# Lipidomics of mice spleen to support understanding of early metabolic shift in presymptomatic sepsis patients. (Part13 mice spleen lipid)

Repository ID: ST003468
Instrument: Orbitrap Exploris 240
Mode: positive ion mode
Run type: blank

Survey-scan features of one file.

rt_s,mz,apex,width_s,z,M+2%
799,748.218,3.4e5,7,-,-
799,792.210,3.4e5,5,-,-
799,846.996,3.3e5,6,-,-
799,754.556,3.0e5,16,-,-
799,775.795,2.9e5,5,-,-
799,1009.747,2.6e5,12,-,-
799,751.665,2.6e5,6,-,-
799,763.438,2.5e5,10,-,-
799,202.078,1.2e6,24,-,-
799,819.603,8.9e5,9,-,-
799,772.568,7.4e5,13,-,-
799,806.596,6.6e5,6,-,-
799,839.618,6.0e5,12,-,-
799,819.853,6.0e5,7,-,-
799,833.988,5.8e5,5,-,-
799,823.228,5.7e5,9,-,-
799,793.694,5.7e5,4,-,-
799,796.919,5.5e5,5,-,-
799,828.610,5.3e5,11,-,-
799,776.074,5.2e5,9,-,-
799,776.016,5.2e5,6,-,-
799,832.112,5.2e5,5,-,-
799,815.975,4.8e5,7,-,-
799,758.115,4.7e5,9,-,-
799,730.539,4.7e5,9,-,-
799,834.116,4.6e5,11,2,-
799,784.022,4.5e5,5,-,-
799,951.110,4.5e5,6,-,-
799,784.132,4.4e5,5,-,-
799,774.072,4.4e5,9,-,-
799,766.008,4.2e5,4,3,-
799,808.150,4.1e5,6,3,-
799,852.375,4.0e5,7,-,-
799,1183.874,4.0e5,5,-,-
799,779.129,3.8e5,8,3,-
799,881.650,3.7e5,14,-,-
799,852.498,3.7e5,6,-,-
799,821.230,3.5e5,9,-,-
799,804.847,3.5e5,6,-,-
799,850.500,3.4e5,6,-,-
799,835.734,3.3e5,5,2,-
799,799.465,3.3e5,9,1,-
799,822.606,3.2e5,10,2,-
799,847.246,3.1e5,6,-,-
799,805.036,3.1e5,4,-,-
799,933.693,3.1e5,12,-,-
799,801.923,3.1e5,3,-,-
799,610.625,3.0e5,63,-,-
799,813.264,2.9e5,6,-,-
799,738.044,2.7e5,14,-,-
799,1053.279,2.5e5,13,-,-
799,787.245,2.4e5,5,-,-
799,1169.115,2.4e5,7,2,-
800,759.563,7.4e5,8,-,-
800,795.256,6.7e5,6,3,-
800,806.848,5.6e5,9,-,-
800,950.703,5.6e5,5,-,-
800,783.910,5.2e5,7,3,-
800,800.144,5.1e5,4,-,-
800,841.369,4.9e5,7,-,-
800,835.618,4.8e5,6,2,-
800,854.251,4.7e5,6,-,-
800,835.867,4.7e5,7,-,-
800,939.302,4.5e5,6,-,-
800,756.445,4.4e5,8,-,-
800,796.698,4.4e5,6,-,-
800,839.494,4.3e5,6,-,-
800,837.741,4.1e5,6,-,-
800,798.474,3.9e5,5,-,-
800,992.737,3.8e5,15,-,-
800,1184.125,3.7e5,3,-,-
800,844.624,3.7e5,9,-,-
800,848.747,3.7e5,5,-,-
800,808.041,3.7e5,6,-,-
800,801.092,3.7e5,6,-,-
800,852.251,3.5e5,8,-,-
800,813.043,3.5e5,5,-,-
800,808.262,3.5e5,6,3,-
800,821.108,3.3e5,7,-,-
800,859.507,3.3e5,6,-,-
800,756.226,3.1e5,5,-,-
800,865.010,2.9e5,6,-,-
800,948.694,2.9e5,8,-,-
800,866.639,2.8e5,7,-,-
800,867.011,2.6e5,8,-,-
800,857.757,2.6e5,5,-,-
800,1097.063,2.5e5,8,-,-
800,761.006,2.4e5,6,-,-
801,788.581,6.7e5,11,-,-
801,774.127,6.6e5,5,-,-
801,814.600,6.4e5,11,1,-
801,828.860,6.0e5,7,-,-
801,819.480,5.1e5,10,-,-
801,875.647,4.8e5,10,-,-
801,826.607,4.7e5,13,-,-
801,790.247,4.7e5,5,-,-
801,746.554,4.5e5,6,-,-
801,821.479,4.4e5,7,-,-
801,769.234,4.3e5,5,-,-
801,801.699,4.1e5,3,-,-
801,795.427,4.1e5,8,-,-
801,741.550,3.9e5,14,-,-
801,822.822,3.9e5,6,-,-
801,846.625,3.9e5,12,-,-
801,962.315,3.8e5,7,-,-
801,783.080,3.7e5,4,-,-
801,761.229,3.6e5,8,-,-
801,756.337,3.5e5,5,-,-
801,751.445,3.5e5,5,-,-
801,800.255,3.3e5,6,-,-
801,879.521,3.2e5,5,-,-
801,846.492,3.2e5,3,-,-
801,1198.888,3.1e5,5,-,-
801,881.265,3.1e5,6,-,-
801,837.497,3.0e5,4,-,-
801,838.617,3.0e5,4,-,-
801,803.148,3.0e5,6,3,-
801,872.143,2.7e5,4,2,-
801,856.630,2.7e5,7,-,-
801,819.270,2.7e5,6,-,-
801,788.801,2.7e5,4,3,-
801,883.649,2.6e5,5,-,-
801,810.041,2.6e5,5,-,-
801,877.646,2.6e5,8,-,-
801,938.898,2.5e5,8,-,-
801,1082.301,2.5e5,18,-,-
801,775.573,5.9e5,7,-,-
801,771.013,5.5e5,6,-,-
801,785.467,5.4e5,5,-,-
801,778.911,5.1e5,12,-,-
801,915.676,4.8e5,14,-,-
801,962.515,4.6e5,5,-,-
801,769.123,4.5e5,5,-,-
801,765.577,4.4e5,60,-,-
801,779.019,4.1e5,6,-,-
801,787.025,4.1e5,5,3,-
801,830.489,4.0e5,6,-,-
801,809.708,3.9e5,4,-,-
801,785.359,3.8e5,5,3,-
801,792.029,3.8e5,6,-,-
801,848.511,3.7e5,8,-,-
801,790.364,3.4e5,5,-,-
801,753.113,3.4e5,6,-,-
801,798.368,3.3e5,6,3,-
801,828.484,3.3e5,3,-,-
801,850.250,3.3e5,3,-,-
801,817.713,3.2e5,7,3,-
801,809.487,3.1e5,4,-,-
801,769.456,3.0e5,5,-,-
801,962.115,2.7e5,7,-,-
801,834.057,2.4e5,3,-,-
802,610.540,1.3e6,4,1,-
802,605.585,6.6e5,4,-,-
802,811.600,5.5e5,8,-,-
802,793.472,5.1e5,5,-,-
802,798.256,4.8e5,7,-,-
802,626.514,4.7e5,3,-,-
802,985.731,4.5e5,5,-,-
802,795.031,4.4e5,6,-,-
802,804.596,4.4e5,6,3,-
802,857.634,4.3e5,14,-,-
802,974.126,4.1e5,5,-,-
802,800.037,3.9e5,6,-,-
802,1212.896,3.8e5,7,-,-
802,973.923,3.6e5,7,-,-
802,817.483,3.5e5,5,-,-
802,759.452,3.5e5,4,-,-
802,985.531,3.3e5,3,-,-
802,799.803,3.3e5,8,-,-
802,894.158,3.1e5,3,-,-
802,566.570,3.0e5,12,-,-
802,824.115,3.0e5,7,2,-
802,809.596,2.8e5,16,-,-
802,775.460,2.5e5,4,-,-
803,723.532,7.0e5,67,1,-
803,997.341,4.5e5,6,-,-
803,820.937,4.1e5,4,-,-
803,879.647,3.8e5,8,-,-
803,985.332,3.6e5,3,-,-
803,782.244,3.5e5,6,-,-
803,782.023,3.4e5,6,-,-
803,937.692,3.0e5,4,-,-
803,985.933,2.9e5,5,-,-
803,803.035,2.8e5,6,-,-
803,570.547,2.8e5,3,-,-
803,1227.658,2.8e5,7,-,-
803,835.498,2.7e5,5,-,-
803,790.085,2.6e5,5,-,-
803,1213.397,2.6e5,6,-,-
803,638.656,8.0e5,14,1,-
803,950.907,4.1e5,8,-,-
803,788.469,3.7e5,3,-,-
803,833.616,3.4e5,5,3,-
803,986.136,3.1e5,3,-,-
803,1111.072,3.1e5,4,-,-
803,822.607,3.0e5,3,-,-
803,823.945,2.7e5,6,3,-
804,565.567,7.5e5,13,-,-
804,1008.949,4.6e5,3,-,-
804,997.141,4.6e5,4,-,-
